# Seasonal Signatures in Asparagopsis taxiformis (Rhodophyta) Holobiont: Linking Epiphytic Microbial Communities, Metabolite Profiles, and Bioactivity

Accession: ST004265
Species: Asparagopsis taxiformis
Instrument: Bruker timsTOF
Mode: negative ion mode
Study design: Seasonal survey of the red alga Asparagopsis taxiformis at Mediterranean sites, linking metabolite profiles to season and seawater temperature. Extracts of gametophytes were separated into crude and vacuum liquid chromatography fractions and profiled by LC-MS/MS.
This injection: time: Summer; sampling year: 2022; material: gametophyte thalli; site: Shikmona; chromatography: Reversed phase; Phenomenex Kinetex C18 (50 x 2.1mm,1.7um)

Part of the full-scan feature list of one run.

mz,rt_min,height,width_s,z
692.2645,11.10,3.4e3,8,-
240.7922,11.10,3.3e3,6,-
262.8385,11.10,3.1e3,10,-
606.5467,11.10,3.0e3,17,1
709.4891,11.10,2.6e3,44,1
591.4305,11.10,2.2e3,82,-
760.6203,11.10,2.1e3,30,-
101.9242,11.10,2.0e3,22,-
320.9989,11.10,1.9e3,17,-
129.0557,11.10,1.5e3,18,-
726.6248,11.12,5.5e3,32,1
557.2839,11.12,3.7e3,6,-
154.9474,11.12,2.5e3,84,-
798.5562,11.12,2.5e3,30,1
187.8771,11.12,2.4e3,47,-
652.5520,11.12,2.0e3,18,-
727.5941,11.12,2.0e3,8,-
666.5667,11.12,1.6e3,13,-
688.4785,11.12,1.5e3,30,-
688.8912,11.12,1.5e3,17,-
689.2643,11.12,1.4e3,10,-
570.3306,11.12,1.4e3,15,-
353.3426,11.15,7.2e3,13,1
100.9263,11.15,7.2e3,39,-
545.2683,11.15,4.8e3,6,-
564.3451,11.15,4.6e3,6,-
543.2695,11.15,4.6e3,6,-
559.2828,11.15,4.3e3,6,-
740.6409,11.15,3.8e3,30,1
827.5884,11.15,3.6e3,32,1
642.5252,11.15,2.4e3,20,-
417.3740,11.15,2.3e3,9,-
666.5420,11.15,1.5e3,13,-
647.3068,11.15,1.3e3,11,-
693.4122,11.18,4.3e3,7,-
343.0200,11.18,2.9e3,6,-
735.5273,11.18,2.8e3,67,1
762.5081,11.18,1.9e3,17,-
721.5470,11.18,1.5e3,13,-
625.5053,11.18,1.5e3,19,-
682.6288,11.18,1.3e3,22,-
689.1840,11.18,1.2e3,17,-
817.5600,11.20,2.6e3,31,-
379.3585,11.20,2.5e3,10,-
583.4729,11.20,2.4e3,30,-
459.3487,11.20,1.9e3,12,-
446.2413,11.20,1.5e3,9,-
819.5585,11.20,1.3e3,21,-
688.9456,11.20,1.2e3,26,-
665.5366,11.23,2.8e3,31,-
842.6075,11.23,2.5e3,40,-
127.0016,11.23,2.3e3,76,-
411.1698,11.23,2.1e3,41,-
688.9833,11.23,1.4e3,15,-
469.2861,11.23,1.3e3,12,-
519.3256,11.26,6.5e3,9,1
832.6775,11.26,5.5e3,89,-
708.2516,11.26,3.4e3,10,-
850.5056,11.26,2.3e3,21,1
703.3073,11.26,2.2e3,20,-
840.4775,11.26,1.8e3,30,-
618.3016,11.26,1.6e3,7,-
687.9745,11.26,1.6e3,7,-
688.4571,11.26,1.6e3,12,-
689.0842,11.26,1.3e3,10,-
680.3182,11.29,6.4e3,11,1
332.2969,11.29,5.0e3,11,-
536.2949,11.29,4.8e3,10,-
666.3023,11.29,4.3e3,11,-
305.0038,11.29,3.9e3,11,-
456.2700,11.29,3.1e3,8,-
529.3537,11.29,2.7e3,7,-
345.0160,11.29,2.6e3,8,-
560.2810,11.29,2.1e3,15,-
567.3021,11.29,1.9e3,7,-
687.4583,11.29,1.8e3,15,-
688.2252,11.29,1.4e3,22,2
609.5937,11.29,1.4e3,17,-
688.8161,11.29,1.4e3,20,-
352.2049,11.29,1.3e3,30,-
688.9138,11.29,1.3e3,10,-
689.1154,11.29,1.2e3,7,-
363.3268,11.32,3.5e3,7,-
864.5208,11.32,2.2e3,30,1
804.5004,11.32,1.7e3,26,-
818.5634,11.32,1.7e3,26,-
688.1915,11.32,1.7e3,12,-
534.3003,11.32,1.3e3,9,-
298.2391,11.35,4.3e3,7,-
351.0090,11.35,2.0e3,10,-
674.2881,11.40,5.6e3,11,1
430.1611,11.40,4.1e3,7,-
973.3857,11.40,1.8e3,14,-
505.3883,11.40,1.6e3,5,-
325.0098,11.40,1.4e3,11,-
975.3852,11.40,1.2e3,10,-
720.2952,11.42,6.7e3,27,1
437.3189,11.42,3.8e3,7,-
530.4212,11.42,2.1e3,5,-
721.4076,11.44,2.1e3,6,-
606.4821,11.44,1.7e3,18,-
544.4379,11.44,1.4e3,5,-
769.4849,11.48,1.1e3,10,-
605.4789,11.50,5.2e3,21,-
316.8896,11.50,1.3e3,11,-
841.6039,11.52,4.4e3,42,-
811.5569,11.52,1.6e3,9,-
234.9206,11.54,1.9e3,12,-
376.8563,11.54,1.9e3,10,-
239.9118,11.56,2.0e3,24,-
197.9018,11.56,1.4e3,18,-
237.9159,11.58,2.0e3,22,-
196.9023,11.60,6.9e3,81,-
682.3336,11.60,4.0e3,21,-
649.1161,11.60,3.8e3,9,-
647.1180,11.60,3.8e3,9,-
378.8522,11.60,2.3e3,22,-
669.3202,11.60,1.6e3,9,-
156.9435,11.62,2.2e3,18,-
325.3118,11.62,1.4e3,11,-
318.8854,11.65,7.0e3,14,-
320.8816,11.65,4.2e3,14,-
411.2570,11.65,1.8e3,20,-
174.9539,11.65,1.6e3,14,-
380.8483,11.65,1.4e3,12,-
100.9679,11.67,4.1e3,18,-
298.8791,11.67,2.7e3,19,-
176.9495,11.67,2.6e3,29,-
384.8383,11.67,2.2e3,11,-
500.7792,11.67,2.0e3,7,-
322.8771,11.67,1.9e3,9,-
440.8142,11.67,1.7e3,12,-
677.2737,11.67,1.3e3,15,-
201.8932,11.69,6.3e3,15,-
119.9244,11.69,5.1e3,12,-
511.1822,11.69,4.3e3,14,-
174.8874,11.69,4.1e3,22,-
300.8750,11.69,2.7e3,14,-
382.8427,11.69,2.3e3,14,-
202.8912,11.69,2.2e3,15,-
123.9692,11.69,1.9e3,9,-
340.8338,11.69,1.7e3,8,-
178.9452,11.72,7.3e3,18,-
284.2600,11.72,6.3e3,20,1
240.9083,11.72,4.6e3,23,-
360.8396,11.72,3.4e3,13,-
217.8542,11.72,2.8e3,44,-
280.8678,11.72,2.7e3,13,-
438.8181,11.72,2.4e3,14,-
420.8074,11.72,2.2e3,11,-
176.8846,11.72,1.8e3,17,-
160.9348,11.72,1.8e3,11,-
137.8921,11.74,4.7e3,19,-
358.8445,11.74,1.7e3,21,-
199.8510,11.74,1.2e3,12,-
132.9003,11.76,5.7e3,26,-
416.8146,11.76,5.5e3,19,1
180.9410,11.76,5.3e3,16,-
436.8210,11.76,3.5e3,16,-
180.8422,11.76,3.4e3,12,-
420.9719,11.76,2.8e3,16,-
279.8712,11.76,2.4e3,16,-
512.1836,11.76,2.0e3,9,-
178.8444,11.78,3.7e3,13,-
256.8467,11.79,4.9e3,18,-
354.8535,11.79,3.7e3,27,-
356.8482,11.79,3.0e3,32,-
199.8975,11.79,2.1e3,35,-
196.8692,11.85,2.6e3,20,-
197.9015,11.85,1.2e3,10,-
274.8801,11.86,4.8e3,15,-
100.9263,11.86,1.7e3,18,-
351.3270,11.88,1.2e3,5,-
352.8606,11.92,5.4e3,20,-
246.8984,11.92,3.7e3,21,-
180.9266,11.92,2.2e3,25,-
302.8341,11.92,1.4e3,14,-
118.9518,11.94,1.7e3,25,-
429.2132,11.96,2.7e3,12,-
300.8108,11.96,1.6e3,27,-
342.8261,11.96,1.5e3,7,-
286.8908,11.97,3.6e3,21,-
392.8548,11.97,2.8e3,25,-
408.7982,11.97,1.4e3,9,-
242.8731,12.01,2.1e3,12,-
340.7992,12.01,1.5e3,16,-
240.8709,12.03,4.9e3,16,-
237.8713,12.03,3.2e3,18,-
238.8702,12.03,3.2e3,22,-
458.8272,12.03,1.9e3,37,-
116.9724,12.03,1.7e3,25,-
220.9139,12.03,1.4e3,12,-
236.8706,12.05,2.1e3,16,-
159.8937,12.05,1.8e3,15,-
156.8951,12.05,1.6e3,15,-
239.8713,12.07,2.0e3,18,-
164.8959,12.07,1.3e3,8,-
176.8955,12.09,6.0e3,70,-
162.8935,12.09,2.8e3,22,-
234.8725,12.09,2.5e3,19,-
132.9232,12.09,1.3e3,7,-
161.8940,12.09,1.3e3,10,-
368.8492,12.11,1.8e3,36,-
245.8745,12.11,1.0e3,8,-
160.8925,12.12,2.1e3,23,-
428.8613,12.12,1.7e3,15,-
216.9343,12.14,1.5e3,12,-
339.0032,12.14,1.4e3,12,-
350.8703,12.16,3.3e3,46,-
540.8211,12.16,1.4e3,25,-
612.7974,12.18,4.7e3,25,-
546.8254,12.18,4.1e3,28,-
718.7611,12.18,1.9e3,18,-
362.8905,12.18,1.8e3,9,-
628.7711,12.18,1.2e3,12,-
162.9602,12.19,3.5e3,50,-
496.7962,12.19,2.9e3,30,-
562.7685,12.19,1.8e3,29,-
322.8992,12.19,1.4e3,13,-
100.9858,12.21,5.7e3,48,-
350.8397,12.21,4.6e3,41,-
310.9354,12.21,2.1e3,50,-
602.7613,12.21,1.3e3,19,-
456.8353,12.23,2.7e3,25,-
824.7257,12.23,2.4e3,24,-
244.9063,12.23,2.2e3,60,-
204.9136,12.23,2.0e3,78,-
562.8004,12.23,1.7e3,25,-
580.8137,12.23,1.6e3,17,-
417.8618,12.23,1.6e3,12,-
506.8328,12.25,7.1e3,31,-
138.9106,12.25,5.3e3,62,-
390.8318,12.25,4.6e3,35,-
141.0170,12.25,4.6e3,122,-
347.8872,12.25,4.4e3,23,-
375.8549,12.25,3.1e3,21,-
270.9428,12.25,2.3e3,42,-
416.8996,12.25,2.1e3,32,-
403.8229,12.25,1.9e3,19,-
395.8512,12.25,1.8e3,21,-
166.9575,12.25,1.6e3,28,-
668.7342,12.25,1.3e3,17,-
284.8677,12.26,5.3e3,40,-
456.8040,12.26,4.3e3,36,-
367.8832,12.26,3.4e3,25,-
192.9116,12.26,2.9e3,62,-
184.9685,12.26,1.2e3,25,-
423.8183,12.28,1.7e3,18,-
204.9709,12.28,1.7e3,39,-
482.8716,12.28,1.5e3,21,-
273.8836,12.28,1.4e3,30,-
156.9212,12.30,4.0e3,52,-
384.8765,12.30,1.7e3,24,-
178.9031,12.31,5.4e3,59,-
238.8364,12.31,1.2e3,4,-
140.9782,12.33,3.7e3,51,-
416.8423,12.33,3.1e3,37,-
376.9071,12.33,2.9e3,35,-
246.9431,12.33,1.8e3,40,-
522.8070,12.33,1.7e3,30,-
434.8548,12.37,2.0e3,40,-
220.9146,12.37,1.4e3,37,-
272.8837,12.43,6.0e3,80,-
144.9756,12.43,5.1e3,57,-
118.9520,12.45,1.4e3,15,-
310.8782,12.49,2.6e3,54,-
436.8440,12.50,1.9e3,33,-
330.8801,12.54,1.4e3,6,-
370.8731,12.59,2.2e3,44,-
264.9088,12.66,2.2e3,83,-
158.9428,12.73,1.2e3,20,-
273.8837,12.79,1.3e3,19,-
204.9712,12.81,1.6e3,10,-
718.3142,12.81,1.1e3,7,-
224.9163,12.86,2.0e3,77,-
352.8620,12.86,1.4e3,9,-
270.9424,13.00,1.2e3,6,-
156.9434,13.12,1.2e3,5,-
201.0257,13.19,1.5e3,24,-
217.0033,13.21,3.9e3,45,-
204.9709,13.26,1.3e3,11,-
370.8730,13.31,1.5e3,29,-
310.9355,13.39,1.2e3,9,-
328.8800,13.50,3.7e3,51,-
156.9434,13.53,1.8e3,28,-
394.8513,13.55,3.3e3,44,-
204.9709,13.55,1.4e3,16,-
222.9151,13.59,3.8e3,64,-
440.8603,13.61,3.5e3,33,-
434.8458,13.61,2.0e3,73,-
288.8876,13.61,1.8e3,46,-
262.9078,13.61,1.2e3,19,-
506.8322,13.62,2.4e3,16,-
310.8780,13.62,2.2e3,48,-
306.8979,13.62,1.6e3,17,-
456.8038,13.64,1.9e3,33,-
376.9068,13.64,1.6e3,23,-
270.9425,13.64,1.4e3,27,-
500.8151,13.64,1.4e3,21,-
390.8317,13.66,2.3e3,38,-
144.9650,13.68,4.1e3,12,-
416.8421,13.68,2.0e3,34,-
221.0672,13.70,5.8e3,9,-
299.0445,13.70,3.8e3,10,-
321.0813,13.70,1.5e3,6,-
301.0519,13.73,4.1e3,12,-
339.0031,13.73,3.8e3,11,-
407.0166,13.73,2.4e3,9,-
512.9802,13.73,2.0e3,5,-
341.0447,13.73,1.5e3,8,-
220.1465,13.75,5.1e3,6,-
315.1577,13.75,4.1e3,5,-
244.9060,13.77,2.2e3,46,-
400.7488,13.77,1.6e3,6,-
456.8348,13.77,1.3e3,20,-
718.3140,13.77,1.2e3,18,-
122.9676,13.83,6.9e3,41,-
178.9031,13.83,6.2e3,44,-
246.9427,13.83,1.4e3,23,-
350.8394,13.84,2.6e3,41,-
261.0256,13.84,1.6e3,6,-
284.8676,13.86,3.8e3,39,-
204.9133,13.86,2.9e3,46,-
161.1002,13.86,1.8e3,9,-
352.8631,13.86,1.7e3,41,-
220.9138,13.88,2.0e3,35,-
166.9575,13.88,1.5e3,28,-
156.9210,13.89,4.5e3,44,-
260.8487,13.89,1.2e3,11,-
138.9105,13.91,7.1e3,48,-
277.1838,13.91,4.3e3,8,-
286.8907,13.91,1.6e3,37,-
221.1546,13.95,6.5e3,6,-
292.1920,13.95,3.7e3,4,-
246.8982,13.95,2.7e3,37,-
206.1548,13.97,3.2e3,5,-
300.8102,13.97,1.8e3,20,-
291.2004,13.99,3.4e3,6,-
171.1389,14.01,1.6e3,4,-
305.2152,14.04,2.4e3,7,-
180.9264,14.06,1.6e3,25,-
325.1845,14.09,2.5e3,6,-
196.8693,14.11,1.9e3,56,-
339.2004,14.16,5.1e3,7,-
489.2688,14.18,1.2e3,13,-
473.2819,14.22,3.4e3,6,-
256.8467,14.22,2.5e3,52,-
469.2369,14.24,1.2e3,15,-
216.8539,14.28,2.7e3,56,-
199.1703,14.30,4.4e3,8,-
325.3116,14.30,3.8e3,27,-
158.9389,14.31,1.6e3,44,-
174.8873,14.33,3.2e3,33,-
419.1512,14.35,3.5e3,19,-
421.1488,14.35,2.2e3,15,-
339.2360,14.35,1.4e3,13,-
835.5568,14.37,1.2e3,16,-
474.3875,14.39,5.0e3,30,-
534.4088,14.39,3.4e3,27,-
443.1413,14.39,2.1e3,34,-
221.0672,14.39,1.6e3,33,-
375.2939,14.40,3.3e3,27,-
533.3515,14.40,3.1e3,30,-
467.2309,14.40,2.5e3,38,-
174.8412,14.40,1.8e3,36,-
383.1749,14.40,1.5e3,15,-
365.2183,14.40,1.4e3,14,-
444.2444,14.42,3.9e3,29,-
409.2650,14.42,3.2e3,34,-
697.5524,14.42,2.6e3,25,-
449.2945,14.42,2.5e3,28,-
225.1863,14.42,2.1e3,4,-
605.4787,14.42,1.9e3,21,-
216.8330,14.42,1.6e3,33,-
115.9207,14.42,1.5e3,29,-
184.8638,14.42,1.2e3,20,-
467.2865,14.44,6.5e3,36,1
312.2913,14.44,3.8e3,26,-
692.2897,14.44,2.5e3,34,-
617.4819,14.44,2.4e3,27,-
453.2703,14.44,2.0e3,31,-
130.9440,14.44,1.9e3,30,-
343.2676,14.44,1.9e3,31,-
641.5729,14.46,6.0e3,33,1
682.3325,14.46,2.1e3,34,-
841.6041,14.46,2.0e3,29,1
587.3389,14.46,1.8e3,21,-
678.5519,14.47,4.9e3,30,-
687.5780,14.47,4.4e3,24,1
519.3908,14.47,3.9e3,24,1
213.1867,14.47,2.0e3,8,-
703.5968,14.47,1.9e3,26,-
351.3269,14.49,2.9e3,19,-
429.2470,14.49,2.5e3,51,-
666.2392,14.49,1.5e3,15,-
218.8309,14.49,1.1e3,13,-
676.2693,14.51,6.9e3,28,-
445.2394,14.51,5.8e3,29,-
330.2910,14.51,5.2e3,31,-
679.5484,14.53,5.5e3,29,1
